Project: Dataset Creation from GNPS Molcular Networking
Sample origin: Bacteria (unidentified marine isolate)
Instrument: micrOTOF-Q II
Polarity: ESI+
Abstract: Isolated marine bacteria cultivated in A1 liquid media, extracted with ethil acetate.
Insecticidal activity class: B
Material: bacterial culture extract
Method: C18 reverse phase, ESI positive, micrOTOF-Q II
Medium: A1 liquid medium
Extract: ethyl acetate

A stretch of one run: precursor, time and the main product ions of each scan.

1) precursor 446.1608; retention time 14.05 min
BEGIN PEAKS
m/z:129.053 | rel:0.453
m/z:173.062 | rel:0.586
m/z:297.075 | rel:0.432
m/z:364.100 | rel:1.000
m/z:365.072 | rel:0.474
m/z:382.116 | rel:0.717
m/z:397.096 | rel:0.392
m/z:414.133 | rel:0.705
m/z:429.125 | rel:0.562
m/z:446.155 | rel:0.951
END PEAKS

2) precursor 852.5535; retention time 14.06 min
BEGIN PEAKS
m/z:187.034 | rel:0.387
m/z:353.098 | rel:0.395
m/z:364.212 | rel:0.597
m/z:374.092 | rel:0.403
m/z:444.190 | rel:0.403
m/z:463.136 | rel:0.492
m/z:471.220 | rel:0.395
m/z:515.163 | rel:0.444
m/z:525.161 | rel:0.782
m/z:852.554 | rel:1.000
END PEAKS

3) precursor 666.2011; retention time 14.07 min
BEGIN PEAKS
m/z:297.227 | rel:0.041
m/z:315.228 | rel:0.092
m/z:353.092 | rel:0.048
m/z:367.090 | rel:0.048
m/z:370.126 | rel:1.000
m/z:371.127 | rel:0.337
m/z:391.103 | rel:0.041
m/z:633.233 | rel:0.038
m/z:648.222 | rel:0.037
m/z:664.252 | rel:0.059
END PEAKS

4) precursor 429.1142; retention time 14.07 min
BEGIN PEAKS
m/z:98.091 | rel:1.000
m/z:285.077 | rel:0.267
m/z:297.077 | rel:0.852
m/z:365.060 | rel:0.543
m/z:380.339 | rel:0.331
m/z:397.087 | rel:0.306
m/z:398.123 | rel:0.365
m/z:411.112 | rel:0.279
m/z:411.290 | rel:0.301
m/z:427.217 | rel:0.309
END PEAKS

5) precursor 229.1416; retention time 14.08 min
BEGIN PEAKS
m/z:91.052 | rel:1.000
m/z:102.045 | rel:0.343
m/z:103.051 | rel:0.512
m/z:105.064 | rel:0.524
m/z:107.047 | rel:0.964
m/z:108.049 | rel:0.307
m/z:115.057 | rel:0.404
m/z:123.095 | rel:0.313
m/z:133.055 | rel:0.307
m/z:155.066 | rel:0.355
END PEAKS

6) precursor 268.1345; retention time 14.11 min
BEGIN PEAKS
m/z:91.048 | rel:0.046
m/z:93.066 | rel:0.034
m/z:102.045 | rel:0.097
m/z:103.051 | rel:1.000
m/z:104.055 | rel:0.140
m/z:121.063 | rel:0.317
m/z:122.071 | rel:0.029
m/z:131.050 | rel:0.241
m/z:132.060 | rel:0.040
m/z:268.135 | rel:0.038
END PEAKS

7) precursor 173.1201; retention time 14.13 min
BEGIN PEAKS
m/z:48.213 | rel:1.000
m/z:115.060 | rel:0.252
m/z:131.053 | rel:0.305
END PEAKS

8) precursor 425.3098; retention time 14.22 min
BEGIN PEAKS
m/z:101.056 | rel:0.182
m/z:106.062 | rel:0.194
m/z:279.069 | rel:0.171
m/z:281.045 | rel:0.249
m/z:297.078 | rel:1.000
m/z:316.163 | rel:0.173
m/z:377.084 | rel:0.208
m/z:391.117 | rel:0.309
m/z:395.112 | rel:0.191
m/z:407.178 | rel:0.217
END PEAKS

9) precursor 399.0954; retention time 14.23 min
BEGIN PEAKS
m/z:98.092 | rel:0.530
m/z:297.079 | rel:0.116
m/z:321.075 | rel:1.000
m/z:339.081 | rel:0.344
m/z:341.064 | rel:0.138
m/z:353.105 | rel:0.234
m/z:367.078 | rel:0.621
m/z:382.307 | rel:0.132
m/z:396.323 | rel:0.125
m/z:397.323 | rel:0.862
END PEAKS

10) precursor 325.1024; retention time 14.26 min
BEGIN PEAKS
m/z:106.065 | rel:0.051
m/z:107.047 | rel:0.067
m/z:117.065 | rel:0.053
m/z:173.057 | rel:0.055
m/z:284.166 | rel:0.047
m/z:293.079 | rel:1.000
m/z:294.097 | rel:0.119
m/z:308.169 | rel:0.054
m/z:309.112 | rel:0.308
m/z:323.143 | rel:0.044
END PEAKS

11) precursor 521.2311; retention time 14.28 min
BEGIN PEAKS
m/z:105.070 | rel:0.460
m/z:173.056 | rel:0.565
m/z:270.073 | rel:0.860
m/z:288.084 | rel:1.000
m/z:330.135 | rel:0.715
m/z:344.075 | rel:0.615
m/z:404.140 | rel:0.635
m/z:454.158 | rel:0.925
m/z:518.290 | rel:0.510
m/z:519.207 | rel:0.835
END PEAKS

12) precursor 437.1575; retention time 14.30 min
BEGIN PEAKS
m/z:173.061 | rel:0.034
m/z:279.067 | rel:0.055
m/z:297.074 | rel:1.000
m/z:298.078 | rel:0.192
m/z:299.084 | rel:0.020
m/z:419.151 | rel:0.121
m/z:420.148 | rel:0.035
m/z:437.164 | rel:0.076
END PEAKS
